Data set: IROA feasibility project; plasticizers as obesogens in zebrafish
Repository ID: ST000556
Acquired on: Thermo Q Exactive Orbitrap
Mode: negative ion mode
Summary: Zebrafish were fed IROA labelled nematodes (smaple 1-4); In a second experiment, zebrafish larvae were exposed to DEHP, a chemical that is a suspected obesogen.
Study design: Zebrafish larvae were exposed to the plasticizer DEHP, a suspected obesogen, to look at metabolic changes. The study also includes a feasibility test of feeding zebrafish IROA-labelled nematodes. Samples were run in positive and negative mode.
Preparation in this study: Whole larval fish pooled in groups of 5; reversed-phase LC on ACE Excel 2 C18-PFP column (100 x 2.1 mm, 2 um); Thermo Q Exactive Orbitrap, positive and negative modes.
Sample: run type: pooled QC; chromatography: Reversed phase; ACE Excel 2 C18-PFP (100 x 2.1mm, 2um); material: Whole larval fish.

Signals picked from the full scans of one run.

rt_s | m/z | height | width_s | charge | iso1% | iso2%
3 | 118.016 | 3.9e6 | 1 | - | - | -
3 | 106.041 | 3.4e6 | 1 | - | - | -
4 | 112.985 | 2.7e6 | 1 | 1 | 2 | -
4 | 190.928 | 7.5e6 | 1 | 1 | 4 | 2
4 | 146.939 | 6.4e6 | 1 | 1 | 1 | 1
4 | 180.900 | 1.5e6 | 1 | 1 | 3 | 32
4 | 336.859 | 1.2e6 | 1 | 1 | 10 | 10
4 | 170.871 | 9.9e5 | 1 | 1 | 3 | 65
4 | 102.948 | 9.4e5 | 1 | - | - | -
4 | 308.863 | 8.8e5 | 1 | 1 | 9 | 12
4 | 136.909 | 7.5e5 | 1 | 1 | 2 | 34
4 | 126.881 | 6.8e5 | 1 | - | - | -
4 | 326.829 | 5.6e5 | 1 | 1 | 10 | 32
4 | 258.916 | 5.3e5 | 1 | - | - | -
4 | 320.887 | 4.9e5 | 1 | - | - | -
4 | 188.933 | 4.7e5 | 1 | - | - | -
4 | 187.929 | 5.4e5 | 1 | - | - | -
5 | 188.913 | 4.8e5 | 1 | 1 | 3 | -
5 | 88.003 | 7.9e5 | 4 | - | - | -
8 | 100.003 | 5.1e5 | 30 | - | - | -
25 | 110.970 | 5.8e5 | 30 | - | - | -
30 | 89.991 | 5.4e5 | 33 | - | - | -
31 | 88.987 | 2.4e7 | 33 | - | - | -
32 | 200.965 | 9.9e5 | 30 | - | - | -
33 | 116.983 | 2.0e6 | 33 | - | - | -
35 | 91.003 | 1.8e6 | 37 | - | - | -
35 | 290.947 | 1.1e6 | 3 | 1 | 20 | 15
35 | 306.926 | 1.1e6 | 3 | 1 | 8 | 3
35 | 146.961 | 5.7e5 | 3 | - | - | -
35 | 130.984 | 5.0e5 | 3 | 1 | 11 | 16
36 | 218.946 | 6.7e5 | 3 | 1 | 5 | 2
36 | 200.953 | 6.6e5 | 3 | 1 | 15 | 15
36 | 159.979 | 5.4e5 | 3 | 1 | 15 | -
36 | 262.936 | 5.4e5 | 3 | 1 | 4 | 1
36 | 304.914 | 5.3e5 | 3 | 1 | 6 | -
36 | 286.920 | 4.7e5 | 3 | 1 | 16 | -
36 | 156.963 | 1.5e6 | 3 | - | - | -
36 | 288.936 | 1.4e6 | 3 | 1 | 17 | -
36 | 160.976 | 6.2e5 | 3 | 1 | 4 | -
36 | 158.978 | 4.3e6 | 3 | - | - | -
36 | 174.956 | 4.1e6 | 3 | 1 | 3 | 1
36 | 272.959 | 1.1e6 | 3 | 1 | 29 | -
37 | 269.854 | 8.6e5 | 2 | - | - | -
37 | 299.859 | 7.8e5 | 2 | 1 | 5 | 5
37 | 274.352 | 5.0e5 | 1 | 1 | 6 | -
37 | 259.877 | 5.8e5 | 1 | - | - | -
37 | 226.966 | 1.4e6 | 2 | 1 | 15 | 21
37 | 242.943 | 8.3e5 | 2 | 1 | 5 | -
37 | 200.965 | 2.9e6 | 2 | 1 | 5 | 2
37 | 156.975 | 1.7e6 | 2 | 1 | 3 | -
37 | 110.970 | 1.1e6 | 2 | 1 | 2 | -
37 | 294.953 | 9.6e5 | 2 | 1 | 18 | 14
37 | 312.942 | 6.4e5 | 1 | 1 | 8 | -
37 | 378.918 | 5.2e5 | 2 | 1 | 8 | 4
37 | 310.930 | 4.7e5 | 2 | 1 | 5 | -
38 | 362.940 | 1.3e6 | 2 | 1 | 18 | 14
38 | 246.944 | 9.0e5 | 2 | 1 | 6 | -
38 | 314.932 | 8.8e5 | 2 | 1 | 8 | -
38 | 96.960 | 1.4e6 | 1 | - | - | -
38 | 254.916 | 7.8e5 | 1 | - | - | -
38 | 164.947 | 6.5e5 | 1 | - | - | -
38 | 186.929 | 6.5e5 | 1 | - | - | -
39 | 452.921 | 3.6e6 | 2 | 1 | 8 | 3
39 | 520.909 | 2.4e6 | 2 | 1 | 9 | 4
39 | 588.894 | 1.7e6 | 2 | 1 | 11 | 5
39 | 536.884 | 9.7e5 | 1 | 1 | 10 | 9
39 | 656.882 | 9.6e5 | 2 | 1 | 10 | -
39 | 604.871 | 7.3e5 | 1 | 1 | 12 | 11
39 | 724.873 | 7.2e5 | 1 | 1 | 13 | -
39 | 672.857 | 5.9e5 | 1 | 1 | 11 | 8
39 | 740.848 | 4.9e5 | 1 | 1 | 18 | 10
39 | 112.985 | 2.8e7 | 2 | 1 | 2 | 1
39 | 248.960 | 1.1e7 | 2 | 1 | 5 | 2
39 | 316.947 | 7.9e6 | 2 | 1 | 5 | 2
39 | 180.973 | 5.6e6 | 2 | 1 | 3 | 1
39 | 384.936 | 4.5e6 | 2 | 1 | 7 | 3
39 | 468.897 | 1.1e6 | 1 | 1 | 9 | 10
39 | 332.921 | 9.6e5 | 1 | 1 | 5 | -
39 | 400.907 | 9.1e5 | 1 | 1 | 7 | 14
39 | 264.934 | 5.9e5 | 2 | - | - | -
39 | 510.880 | 7.6e5 | 1 | - | - | -
39 | 578.867 | 6.3e5 | 1 | - | - | -
39 | 128.959 | 4.7e5 | 2 | - | - | -
39 | 238.931 | 3.6e6 | 1 | 1 | 3 | 30
39 | 306.918 | 3.1e6 | 1 | 1 | 4 | 32
39 | 374.907 | 1.4e6 | 1 | - | - | -
39 | 442.892 | 1.0e6 | 1 | - | - | -
39 | 500.854 | 4.8e5 | 1 | - | - | -
39 | 296.890 | 2.6e6 | 1 | 1 | 4 | 61
39 | 170.944 | 1.8e6 | 1 | - | - | -
39 | 364.879 | 1.0e6 | 1 | - | - | -
39 | 366.873 | 6.6e5 | 1 | - | - | -
39 | 432.864 | 5.8e5 | 1 | - | - | -
39 | 172.941 | 5.6e5 | 1 | - | - | -
39 | 146.946 | 4.8e5 | 1 | - | - | -
40 | 228.902 | 2.5e6 | 1 | 1 | 3 | 66
40 | 354.847 | 7.2e5 | 1 | - | - | -
40 | 356.847 | 7.1e5 | 1 | - | - | -
40 | 286.860 | 2.5e6 | 1 | 1 | 2 | 104
40 | 290.855 | 7.6e5 | 1 | - | - | -
40 | 344.820 | 6.7e5 | 2 | - | - | -
40 | 278.830 | 4.4e6 | 3 | - | - | -
40 | 218.874 | 2.8e6 | 3 | - | - | -
40 | 158.979 | 1.6e6 | 1 | 1 | 13 | 13
40 | 346.817 | 8.6e5 | 1 | - | - | -
40 | 276.832 | 3.6e6 | 3 | - | - | -
40 | 280.826 | 2.2e6 | 3 | - | - | -
40 | 338.784 | 7.5e5 | 2 | - | - | -
40 | 334.792 | 6.6e5 | 3 | - | - | -
40 | 452.706 | 5.6e5 | 2 | - | - | -
40 | 454.703 | 5.3e5 | 2 | - | - | -
41 | 270.798 | 5.5e6 | 2 | - | - | -
41 | 272.794 | 1.8e6 | 2 | - | - | -
41 | 326.759 | 1.8e6 | 2 | - | - | -
41 | 336.788 | 1.2e6 | 2 | - | - | -
41 | 324.763 | 8.7e5 | 2 | - | - | -
41 | 560.592 | 6.9e5 | 2 | - | - | -
41 | 330.754 | 6.1e5 | 2 | - | - | -
41 | 444.674 | 5.3e5 | 2 | - | - | -
41 | 442.676 | 5.0e5 | 2 | - | - | -
41 | 518.605 | 4.9e5 | 3 | - | - | -
41 | 810.397 | 4.6e5 | 2 | - | - | -
41 | 502.630 | 4.5e5 | 2 | - | - | -
41 | 94.924 | 2.3e7 | 2 | - | - | -
41 | 268.800 | 9.0e6 | 2 | - | - | -
41 | 152.883 | 6.8e6 | 4 | - | - | -
41 | 150.887 | 6.4e6 | 2 | - | - | -
41 | 266.803 | 5.5e6 | 2 | - | - | -
41 | 210.842 | 4.9e6 | 2 | - | - | -
41 | 208.846 | 3.6e6 | 2 | - | - | -
41 | 282.778 | 2.7e6 | 2 | - | - | -
41 | 154.881 | 2.3e6 | 2 | - | - | -
41 | 328.757 | 1.5e6 | 2 | - | - | -
41 | 576.567 | 9.2e5 | 2 | - | - | -
41 | 578.562 | 8.7e5 | 2 | - | - | -
41 | 352.761 | 7.3e5 | 2 | - | - | -
41 | 592.537 | 7.1e5 | 2 | - | - | -
41 | 458.652 | 6.9e5 | 2 | - | - | -
41 | 594.535 | 6.6e5 | 2 | - | - | -
41 | 400.690 | 6.2e5 | 2 | - | - | -
41 | 214.836 | 5.4e5 | 2 | - | - | -
41 | 410.720 | 5.2e5 | 2 | - | - | -
41 | 562.586 | 4.9e5 | 2 | - | - | -
41 | 580.559 | 4.8e5 | 2 | - | - | -
41 | 476.622 | 4.7e5 | 2 | - | - | -
41 | 462.646 | 4.6e5 | 2 | - | - | -
41 | 92.928 | 3.5e7 | 2 | - | - | -
41 | 284.775 | 4.3e6 | 2 | - | - | -
41 | 96.922 | 3.9e6 | 2 | - | - | -
41 | 286.773 | 3.0e6 | 2 | - | - | -
41 | 212.839 | 2.4e6 | 2 | - | - | -
41 | 226.816 | 1.7e6 | 3 | - | - | -
41 | 224.819 | 1.2e6 | 2 | - | - | -
41 | 342.734 | 1.1e6 | 2 | - | - | -
41 | 288.768 | 1.0e6 | 2 | - | - | -
41 | 344.732 | 9.0e5 | 2 | - | - | -
41 | 228.813 | 8.6e5 | 3 | - | - | -
41 | 460.648 | 8.4e5 | 2 | - | - | -
41 | 470.678 | 6.7e5 | 2 | - | - | -
41 | 468.679 | 6.7e5 | 2 | - | - | -
41 | 574.570 | 6.5e5 | 2 | - | - | -
41 | 302.746 | 6.4e5 | 2 | - | - | -
41 | 340.736 | 6.4e5 | 2 | - | - | -
41 | 826.370 | 6.0e5 | 2 | - | - | -
41 | 402.688 | 5.6e5 | 2 | - | - | -
41 | 350.765 | 5.3e5 | 2 | - | - | -
41 | 590.541 | 5.0e5 | 2 | - | - | -
41 | 298.752 | 4.8e5 | 2 | - | - | -
41 | 346.728 | 4.6e5 | 2 | - | - | -
41 | 108.902 | 5.3e6 | 2 | - | - | -
41 | 110.899 | 3.9e6 | 2 | - | - | -
41 | 300.748 | 8.1e5 | 2 | - | - | -
41 | 358.708 | 5.1e5 | 2 | - | - | -
41 | 586.590 | 4.9e5 | 2 | - | - | -
41 | 354.759 | 5.2e5 | 2 | - | - | -
42 | 220.870 | 2.6e6 | 3 | - | - | -
42 | 294.803 | 2.1e6 | 2 | - | - | -
42 | 160.915 | 1.7e6 | 3 | - | - | -
42 | 292.806 | 1.7e6 | 2 | - | - | -
42 | 296.800 | 1.1e6 | 2 | - | - | -
42 | 222.868 | 9.4e5 | 3 | - | - | -
42 | 234.847 | 7.7e5 | 3 | - | - | -
42 | 310.777 | 4.7e5 | 2 | - | - | -
42 | 172.022 | 4.6e5 | 1 | - | - | -
42 | 102.956 | 1.3e7 | 3 | 1 | 1 | 37
42 | 112.985 | 9.7e6 | 1 | 1 | 2 | -
42 | 162.913 | 1.3e6 | 3 | - | - | -
42 | 304.833 | 9.5e5 | 1 | - | - | -
42 | 180.973 | 8.6e5 | 1 | - | - | -
42 | 236.845 | 8.4e5 | 3 | - | - | -
42 | 302.836 | 8.3e5 | 1 | - | - | -
42 | 248.960 | 7.0e5 | 1 | - | - | -
42 | 362.792 | 5.3e5 | 1 | - | - | -
42 | 170.944 | 1.2e6 | 1 | - | - | -
42 | 296.890 | 1.1e6 | 1 | - | - | -
42 | 238.931 | 1.1e6 | 1 | - | - | -
42 | 118.931 | 1.1e6 | 2 | - | - | -
42 | 222.050 | 9.7e5 | 1 | - | - | -
42 | 298.886 | 6.8e5 | 1 | - | - | -
42 | 244.877 | 4.7e5 | 1 | - | - | -
